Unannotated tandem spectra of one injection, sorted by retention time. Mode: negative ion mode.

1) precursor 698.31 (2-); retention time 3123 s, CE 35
615.28|7.7
616.42|2.3
639.29|4.0
653.28|3.5
654.47|19.0
674.22|8.2
675.25|100.0
676.03|4.4
679.14|4.1
680.11|3.1
1039.60|2.4
1291.64|8.5
1351.67|6.0

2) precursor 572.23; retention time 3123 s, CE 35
449.39|11.1
474.33|6.3
492.33|100.0
511.20|3.7
529.28|13.1

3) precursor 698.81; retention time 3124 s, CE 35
654.35|9.8
675.25|100.0

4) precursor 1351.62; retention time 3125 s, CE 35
587.27|4.3
673.48|4.6
749.54|6.1
791.43|3.7
835.48|5.6
877.53|8.2
925.64|8.6
949.53|12.0
967.66|18.4
991.36|4.4
1025.59|11.8
1043.41|15.7
1085.40|3.9
1187.48|41.1
1189.66|7.2
1205.52|100.0
1223.40|5.3
1247.62|43.3
1273.45|3.5
1291.49|63.8
1309.59|94.8
1333.44|25.6

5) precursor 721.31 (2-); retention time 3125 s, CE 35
255.26|10.6
391.28|7.1
465.38|9.4
580.45|5.7
646.62|7.6
675.34|22.5
676.37|31.9
677.31|12.5
677.98|5.9
685.46|8.9
688.44|7.9
689.62|11.9
693.26|12.4
697.55|100.0
699.60|15.4
701.99|54.0
702.86|24.3
711.67|8.4
1351.46|22.5
1352.48|69.5
1395.69|37.5
1405.43|7.0

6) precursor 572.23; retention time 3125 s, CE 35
449.37|10.8
474.31|7.2
492.34|100.0
511.34|5.8
529.32|12.1
554.32|2.4

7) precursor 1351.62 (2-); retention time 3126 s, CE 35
673.46|5.6
719.46|4.0
749.50|8.7
835.43|7.2
877.49|6.9
881.54|6.1
907.43|3.0
923.65|2.9
925.48|9.9
949.50|13.0
967.51|24.4
991.54|5.2
1009.44|4.7
1025.60|14.8
1043.61|21.0
1187.51|43.1
1189.71|5.5
1205.57|94.3
1247.59|48.2
1291.65|74.8
1309.52|100.0
1333.52|21.9

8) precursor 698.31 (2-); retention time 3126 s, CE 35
556.41|2.0
593.46|3.7
614.42|2.0
615.27|7.2
616.26|3.3
645.26|4.0
653.61|2.4
654.38|16.3
674.67|6.4
675.30|100.0
676.48|5.3
677.60|2.0
679.60|3.3
680.47|3.7
688.51|4.0
1291.47|9.8
1293.67|2.1
1351.62|8.6

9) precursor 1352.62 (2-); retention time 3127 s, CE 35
673.59|8.1
835.52|9.2
877.58|19.2
949.55|13.0
967.48|19.0
1009.48|8.4
1025.60|11.5
1043.52|21.8
1187.57|45.5
1188.48|15.4
1189.52|8.0
1205.56|100.0
1206.62|46.6
1247.55|27.3
1248.65|18.6
1291.54|58.3
1292.71|28.1
1309.63|99.6
1310.59|41.8
1333.45|20.3
1334.59|8.6
1393.51|12.0

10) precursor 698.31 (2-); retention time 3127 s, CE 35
645.36|2.4
654.29|8.8
675.25|100.0
1291.62|4.4

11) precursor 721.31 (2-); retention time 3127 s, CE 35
255.28|15.2
329.68|9.3
391.23|30.1
396.15|9.8
436.35|11.0
459.19|11.1
465.44|18.7
552.12|8.7
670.27|12.2
675.54|16.9
676.59|22.8
677.66|27.8
691.09|9.1
697.13|85.0
697.81|50.6
698.57|37.5
702.22|92.5
703.10|52.9
1351.48|8.9
1352.76|100.0
1395.66|23.9
1396.59|17.2

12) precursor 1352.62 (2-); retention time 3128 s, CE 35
877.48|9.3
878.64|8.5
925.36|8.7
949.48|9.9
967.46|27.8
991.34|11.6
1025.56|9.2
1043.37|10.9
1044.63|12.1
1187.53|48.0
1188.59|20.5
1205.57|79.7
1206.59|51.1
1247.53|32.2
1248.57|25.6
1291.50|47.1
1292.56|40.9
1309.59|100.0
1310.65|58.3
1333.56|17.2
1334.63|17.5
1393.59|13.8

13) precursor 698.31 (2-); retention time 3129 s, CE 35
645.17|2.5
654.34|6.7
655.06|2.0
675.24|100.0
675.88|4.3
1291.64|5.3

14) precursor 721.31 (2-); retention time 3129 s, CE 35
255.44|10.5
301.36|11.2
329.20|19.7
391.36|28.8
604.35|9.5
674.92|11.0
676.18|77.0
677.06|13.1
690.79|16.4
697.47|36.1
699.69|38.8
702.16|53.1
703.27|24.7
704.74|16.0
713.08|12.2
1140.64|9.9
1275.34|16.6
1351.61|11.8
1352.59|100.0
1395.77|32.2
1396.67|15.5
1397.65|10.5

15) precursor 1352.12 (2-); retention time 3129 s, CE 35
749.43|4.0
791.52|6.0
835.60|9.2
877.49|8.0
881.57|6.0
925.67|9.9
949.43|7.6
967.46|21.6
991.28|8.1
1009.62|6.1
1025.54|10.6
1043.53|16.3
1187.61|34.1
1189.68|9.3
1205.54|78.9
1206.68|4.3
1247.52|25.1
1291.50|61.2
1309.59|100.0
1310.62|5.0
1333.38|16.7
1393.47|4.0

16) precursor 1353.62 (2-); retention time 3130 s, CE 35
878.59|10.1
950.46|9.0
967.57|8.6
968.48|14.0
1026.47|10.4
1044.55|19.2
1187.71|11.5
1188.61|39.7
1205.73|25.6
1206.58|85.5
1207.61|15.0
1248.59|36.3
1249.54|7.5
1291.76|8.2
1292.60|56.1
1293.51|16.9
1309.58|27.0
1310.58|100.0
1311.60|27.6
1334.50|22.3
1394.61|7.0
1395.62|7.3

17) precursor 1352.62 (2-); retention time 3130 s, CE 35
835.57|11.9
877.47|12.7
925.33|9.8
949.47|11.5
967.53|18.3
1009.60|7.7
1025.51|11.7
1043.53|15.3
1187.56|44.1
1188.71|16.0
1189.60|7.5
1205.59|83.0
1206.54|49.1
1247.55|30.6
1248.62|29.7
1291.55|50.8
1292.53|57.5
1309.54|100.0
1310.54|74.1
1333.57|15.4
1334.61|8.8
1393.50|16.5

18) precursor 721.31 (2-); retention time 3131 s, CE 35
255.22|19.2
391.69|29.9
464.71|15.9
465.44|22.0
624.50|10.4
625.50|12.5
630.48|16.5
675.14|13.7
676.25|20.3
677.61|17.7
681.45|12.3
685.35|23.9
689.55|11.6
690.42|12.0
691.40|16.1
699.68|15.6
702.53|21.3
703.49|28.7
997.77|9.9
1352.33|14.0
1353.65|100.0
1354.83|13.2

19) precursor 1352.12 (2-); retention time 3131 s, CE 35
817.49|5.0
835.56|8.1
877.46|11.2
881.53|11.5
925.47|5.9
949.39|11.6
967.39|21.5
991.51|5.4
1009.39|4.4
1025.70|7.3
1043.54|16.1
1187.54|33.7
1189.49|6.7
1205.53|91.6
1247.48|29.2
1291.49|66.4
1292.58|5.1
1309.51|100.0
1310.69|10.3
1333.55|20.9
1393.57|7.1
1969.86|25.8

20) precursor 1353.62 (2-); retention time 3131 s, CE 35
878.55|9.0
950.20|14.6
967.62|10.6
968.59|20.0
1026.61|9.6
1044.57|9.6
1188.55|54.9
1189.55|19.3
1205.50|17.1
1206.57|100.0
1207.57|24.7
1247.43|10.8
1248.53|32.4
1249.54|12.7
1291.72|13.4
1292.60|48.5
1293.68|21.4
1309.80|25.6
1310.62|95.1
1311.68|45.1
1334.42|33.7
1394.52|9.5

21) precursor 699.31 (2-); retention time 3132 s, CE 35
645.81|3.3
654.78|9.3
675.65|100.0
1292.59|3.0

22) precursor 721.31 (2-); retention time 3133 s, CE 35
255.19|33.4
329.40|25.1
391.27|12.2
392.27|20.5
400.01|12.0
409.59|16.2
449.37|15.5
465.39|33.0
521.22|14.2
559.44|10.7
633.58|27.9
658.54|17.7
668.86|10.7
675.33|31.3
675.99|17.4
677.37|58.1
689.60|14.5
698.52|31.4
700.32|23.7
702.34|49.3
703.44|24.8
1353.58|100.0

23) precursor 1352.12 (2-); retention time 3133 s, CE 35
587.39|3.5
673.43|4.3
791.41|4.4
835.55|9.1
877.47|8.0
881.58|4.4
925.39|7.9
949.56|7.4
967.46|24.2
991.44|7.9
1009.59|10.5
1025.49|13.6
1043.55|13.6
1187.62|35.7
1205.54|100.0
1247.48|32.3
1289.29|3.8
1291.55|63.6
1309.58|92.0
1310.62|8.0
1333.68|24.4
1393.54|8.4

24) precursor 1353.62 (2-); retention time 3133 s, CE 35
877.48|10.8
950.45|9.5
967.58|13.8
968.56|19.1
1010.58|9.1
1026.53|13.6
1043.59|8.9
1044.60|12.6
1188.37|50.4
1189.42|12.1
1190.47|10.5
1205.74|29.3
1206.58|91.0
1207.54|22.8
1248.59|34.3
1292.00|19.8
1292.66|53.9
1293.72|14.2
1309.87|36.0
1310.61|100.0
1311.58|37.7
1334.56|26.3

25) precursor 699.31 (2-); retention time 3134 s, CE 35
645.77|2.4
654.73|10.7
675.59|100.0
1291.59|2.3
1292.66|5.0

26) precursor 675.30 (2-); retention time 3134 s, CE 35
606.41|8.9
615.40|5.6
624.32|14.6
633.37|3.3
645.27|14.3
654.36|100.0
973.58|2.9
1231.57|8.0
1291.53|13.8

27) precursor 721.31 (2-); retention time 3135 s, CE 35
255.29|57.0
329.33|96.3
391.27|20.1
392.44|27.1
415.26|33.7
465.36|46.6
571.36|25.5
591.39|21.3
605.11|22.5
618.18|17.6
623.46|21.1
673.14|49.0
677.38|36.4
678.44|34.2
681.03|25.9
698.03|50.0
699.01|41.2
703.24|67.0
711.87|48.2
1323.58|24.0
1352.63|38.4
1353.71|100.0

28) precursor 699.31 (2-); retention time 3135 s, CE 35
654.73|8.1
675.62|100.0
1292.50|3.7

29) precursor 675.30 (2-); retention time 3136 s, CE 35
552.32|2.1
606.47|8.9
615.41|10.4
624.44|14.1
633.43|2.8
645.29|15.7
654.35|100.0
973.53|2.4
1231.55|8.2
1291.62|15.3

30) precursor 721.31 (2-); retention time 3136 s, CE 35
255.24|100.0
256.35|24.2
329.41|49.3
409.34|27.1
438.92|33.0
465.50|58.2
625.48|38.2
648.35|22.6
663.39|25.8
677.81|26.9
679.63|32.2
691.92|27.1
696.39|23.1
698.36|33.8
699.48|47.0
703.36|43.8
704.33|50.0
705.38|29.9
1354.72|62.5
1381.89|24.4
1398.82|29.8
1409.72|64.6

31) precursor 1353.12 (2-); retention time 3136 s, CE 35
926.59|10.3
949.42|7.6
967.52|17.0
968.49|18.9
1026.54|11.4
1043.72|7.2
1044.56|11.1
1187.69|12.4
1188.66|45.2
1205.54|17.3
1206.57|91.7
1247.67|12.0
1248.56|39.3
1291.57|16.4
1292.60|59.2
1293.48|6.5
1309.51|25.6
1310.57|100.0
1311.61|7.8
1334.50|24.6
1393.57|6.6
1962.24|7.0

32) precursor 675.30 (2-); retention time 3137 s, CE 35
606.49|9.4
615.44|5.9
624.42|11.4
633.45|2.7
645.34|11.2
654.37|100.0
973.53|2.6
1231.52|8.4
1291.55|13.8

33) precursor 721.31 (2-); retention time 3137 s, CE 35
255.57|37.4
329.39|41.0
391.22|89.0
411.40|22.2
437.66|36.3
465.35|79.3
467.43|30.7
576.22|33.9
645.43|23.7
676.45|54.7
678.51|100.0
684.47|36.6
686.29|18.3
698.86|20.8
699.58|88.2
703.68|66.2
704.62|50.1
712.71|29.3
713.33|25.8
1354.17|35.2
1398.21|33.4
1408.85|38.9

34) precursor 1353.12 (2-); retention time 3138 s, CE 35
877.65|8.0
878.50|10.8
949.50|6.7
967.52|12.9
968.48|15.6
992.41|8.1
1026.58|10.4
1043.74|10.3
1044.60|11.6
1187.48|7.0
1188.55|38.6
1205.65|35.2
1206.56|77.7
1247.41|6.5
1248.43|28.1
1291.65|12.1
1292.63|53.3
1309.65|30.6
1310.55|100.0
1311.65|9.3
1334.52|18.2
1394.43|8.7

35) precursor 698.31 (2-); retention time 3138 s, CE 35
490.58|3.7
537.14|4.9
573.17|2.4
609.80|2.2
638.19|2.4
645.25|2.7
655.17|16.1
656.40|4.9
666.47|3.5
676.36|100.0
677.23|8.2
678.06|4.7
681.51|6.6
685.90|2.0
1293.76|4.2
1353.61|3.1

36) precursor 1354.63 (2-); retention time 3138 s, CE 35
836.44|5.9
951.48|8.6
968.48|7.5
969.50|12.2
1027.54|8.5
1044.62|7.2
1045.47|11.9
1188.76|7.3
1189.56|35.6
1191.57|6.2
1205.58|7.6
1206.73|20.3
1207.55|85.7
1208.59|6.5
1248.60|7.6
1249.53|33.9
1293.48|69.5
1294.59|9.9
1310.79|20.2
1311.58|100.0
1312.63|16.4
1335.52|29.2

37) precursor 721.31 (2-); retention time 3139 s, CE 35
255.38|100.0
305.53|24.9
391.54|19.2
392.21|25.5
409.17|34.3
465.29|62.5
515.49|29.9
591.43|41.4
606.64|52.3
633.37|48.2
648.31|35.9
674.05|16.6
675.60|36.0
676.46|26.6
677.89|74.0
701.77|25.3
703.43|22.3
704.41|46.6
712.60|20.8
713.54|17.1
1353.66|26.8
1354.92|75.5

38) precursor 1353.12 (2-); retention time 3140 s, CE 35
836.56|5.9
877.36|6.9
950.57|5.9
967.50|5.8
968.60|17.8
1009.54|6.4
1043.63|7.2
1044.57|12.3
1187.66|9.2
1188.53|24.1
1190.54|5.6
1205.67|26.1
1206.66|66.3
1248.51|29.0
1291.78|15.9
1292.55|46.1
1309.52|23.4
1310.56|100.0
1311.62|6.7
1334.50|16.6
1393.54|7.6
1394.24|5.3

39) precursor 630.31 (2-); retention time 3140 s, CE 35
528.33|2.2
600.46|39.5
609.49|100.0
1057.53|3.3
1201.61|3.0

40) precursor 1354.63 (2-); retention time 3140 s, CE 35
950.46|6.3
951.49|9.4
968.76|8.8
969.55|8.5
1011.63|5.2
1045.56|13.6
1188.73|8.7
1189.59|33.9
1190.55|5.8
1191.69|8.9
1205.73|7.1
1206.74|21.7
1207.58|82.7
1208.69|8.7
1249.42|43.5
1292.52|8.5
1293.62|62.3
1294.58|10.4
1310.81|22.5
1311.59|100.0
1312.63|18.9
1335.49|30.0

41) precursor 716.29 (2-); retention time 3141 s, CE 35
455.41|16.0
493.53|16.3
505.67|11.3
518.77|14.7
598.52|17.4
604.58|12.7
611.79|18.8
616.65|12.1
618.34|14.3
662.90|9.9
672.56|43.2
685.64|20.3
693.17|93.0
693.92|100.0
694.63|18.5
698.08|83.0
701.43|16.2
706.60|17.4
902.47|12.7
1301.56|28.9
1351.79|13.8
1371.39|17.2

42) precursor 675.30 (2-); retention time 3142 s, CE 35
606.37|6.9
615.45|5.1
624.39|9.3
625.03|2.3
645.30|9.0
645.96|2.4
654.48|100.0
973.45|2.7
1231.54|4.9
1291.51|8.9
1292.64|3.2

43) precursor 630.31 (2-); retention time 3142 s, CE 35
528.42|3.1
600.38|34.9
601.03|8.0
609.50|100.0
1057.57|2.9
1201.62|3.2

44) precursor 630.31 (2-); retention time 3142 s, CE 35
600.55|38.7
601.50|2.8
609.58|100.0
610.53|6.1
1057.52|3.1
1201.51|2.1

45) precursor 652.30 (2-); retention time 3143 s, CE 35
287.03|9.6
339.02|11.7
361.14|6.7
445.53|7.4
553.47|30.0
592.07|12.3
593.27|10.6
607.32|7.7
613.60|22.5
616.45|18.9
621.66|18.5
622.54|23.4
628.52|8.4
629.44|15.0
630.51|100.0
631.44|45.6
633.19|30.4
633.88|22.0
634.56|6.8
763.35|8.8
973.39|6.9
1245.55|10.1

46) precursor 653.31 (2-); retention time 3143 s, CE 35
329.34|61.7
401.20|10.9
431.25|20.8
473.26|11.9
490.70|2.5
491.31|27.3
583.55|2.3
630.49|100.0
631.70|12.2
632.50|2.2
635.60|2.9

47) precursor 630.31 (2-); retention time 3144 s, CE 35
528.37|3.5
549.46|2.5
600.57|41.2
609.47|100.0
1057.61|5.3
1201.58|3.4

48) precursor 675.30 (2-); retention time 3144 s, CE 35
606.38|6.8
615.47|7.2
624.37|11.3
645.36|15.8
652.24|4.3
654.54|100.0
1231.53|6.2
1232.61|2.2
1291.54|12.9
1292.56|3.2

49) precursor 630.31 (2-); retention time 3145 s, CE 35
549.45|2.5
600.56|42.0
601.44|2.2
609.59|100.0
610.46|7.9
1057.61|2.6
1201.58|3.2

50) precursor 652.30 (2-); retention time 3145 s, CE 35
211.43|6.3
325.46|7.9
327.27|14.8
328.31|4.8
329.36|4.9
398.94|5.3
486.14|5.9
489.96|7.4
491.57|9.9
578.80|7.2
600.33|13.7
606.32|6.5
607.51|5.2
608.36|6.6
615.74|6.6
622.27|32.1
630.48|66.9
631.41|100.0
634.40|5.8
635.47|6.5
638.20|6.0
1245.59|10.2

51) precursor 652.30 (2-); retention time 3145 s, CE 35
329.28|55.2
371.29|3.4
401.21|8.1
431.26|17.0
473.46|10.8
491.37|24.5
509.28|2.8
609.43|3.1
622.70|5.0
630.49|100.0
631.57|16.8
632.36|2.3
635.41|2.5
1245.59|2.0

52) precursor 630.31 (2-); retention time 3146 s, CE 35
600.55|41.3
609.61|100.0
610.43|3.3
1057.68|3.0

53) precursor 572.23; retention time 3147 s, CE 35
449.35|11.9
474.23|4.6
492.35|100.0
511.24|7.4
529.30|14.1

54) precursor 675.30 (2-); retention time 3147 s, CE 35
542.68|3.1
606.48|7.6
615.73|13.2
624.66|5.4
645.37|7.1
652.44|16.4
654.36|100.0
654.97|50.8
974.32|6.2
1058.40|2.2
1231.80|5.0
1232.62|2.4
1249.59|2.1
1291.42|15.9
1292.60|3.9
1305.95|2.2

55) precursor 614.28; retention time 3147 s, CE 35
431.26|2.2
463.29|10.8
475.39|4.0
511.29|2.2
525.35|3.0
543.39|2.2
555.26|100.0

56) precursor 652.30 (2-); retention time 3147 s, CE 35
327.14|3.3
491.27|3.3
523.53|3.3
529.60|10.7
559.92|6.6
583.55|12.9
587.96|4.0
592.63|5.9
601.37|11.9
605.92|3.2
609.56|11.8
610.45|3.0
615.44|7.1
618.43|3.1
622.48|10.4
630.43|38.1
631.40|100.0
633.01|6.8
634.20|6.7
635.66|8.2
1185.56|18.0
1245.36|12.9

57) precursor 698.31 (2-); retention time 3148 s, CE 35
550.34|2.2
631.36|5.0
652.54|2.3
653.76|7.7
654.42|23.4
675.18|100.0
676.13|10.1
679.48|3.7
1291.77|7.4
1305.64|2.8

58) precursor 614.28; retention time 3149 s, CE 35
431.38|3.6
463.38|10.4
475.37|3.8
511.32|2.5
525.32|3.1
543.34|2.5
555.25|100.0

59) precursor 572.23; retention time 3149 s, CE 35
449.38|10.3
474.31|5.6
492.34|100.0
511.31|9.1
529.23|13.8

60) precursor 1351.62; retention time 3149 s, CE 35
673.65|3.8
809.37|3.0
835.37|6.1
877.47|8.4
881.49|8.0
907.47|2.8
925.52|5.8
949.42|7.6
967.61|27.1
1009.74|4.0
1025.56|13.1
1043.61|17.4
1147.68|2.8
1169.38|3.4
1187.49|45.3
1189.59|9.5
1205.57|100.0
1246.94|4.1
1247.60|40.2
1291.62|57.2
1309.74|81.4
1333.57|16.7

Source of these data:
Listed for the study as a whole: food metagenome, blank sample
Mass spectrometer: LTQ-FT (Thermo Fisher Scientific)
Sample: organism: food metagenome; food: Pork hum
Data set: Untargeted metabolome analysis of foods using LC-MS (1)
